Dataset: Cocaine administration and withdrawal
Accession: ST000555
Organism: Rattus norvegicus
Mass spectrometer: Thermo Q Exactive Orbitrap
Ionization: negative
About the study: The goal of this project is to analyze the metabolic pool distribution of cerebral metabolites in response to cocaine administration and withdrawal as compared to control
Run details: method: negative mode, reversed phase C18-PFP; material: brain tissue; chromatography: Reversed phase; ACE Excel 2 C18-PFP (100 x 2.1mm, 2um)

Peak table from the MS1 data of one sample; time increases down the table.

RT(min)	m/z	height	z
1.53	688.3	6.2e3	1
1.54	622.0	1.9e4	1
1.54	302.1	1.4e4	-
1.54	229.2	8.9e3	-
1.54	274.1	2.1e4	-
1.54	206.1	2.1e4	1
1.54	680.0	1.4e4	-
1.54	259.2	1.2e4	-
1.54	389.1	7.2e3	-
1.54	756.1	6.5e3	1
1.55	567.2	3.0e4	1
1.55	972.8	1.9e4	-
1.55	257.1	1.7e4	-
1.55	612.1	1.5e4	1
1.55	451.1	1.5e4	-
1.55	476.2	1.4e4	1
1.55	228.1	1.2e4	-
1.55	503.1	1.0e4	-
1.55	627.0	1.0e4	-
1.55	606.2	8.2e3	-
1.55	305.2	7.4e3	-
1.55	629.2	7.4e3	-
1.55	882.0	7.0e3	1
1.55	665.2	6.2e3	-
1.56	835.1	2.8e4	1
1.56	444.2	1.9e4	-
1.56	681.1	1.2e4	1
1.56	719.3	7.1e3	-
1.57	251.1	1.0e4	1
1.57	824.9	6.5e3	-
1.57	279.1	6.1e3	-
1.57	330.1	3.0e4	1
1.57	597.9	2.1e4	1
1.57	551.1	1.6e4	1
1.57	544.0	1.3e4	-
1.57	865.6	1.2e4	1
1.57	288.1	1.1e4	-
1.57	301.2	6.2e3	-
1.57	557.2	5.9e3	-
1.57	163.1	5.9e3	-
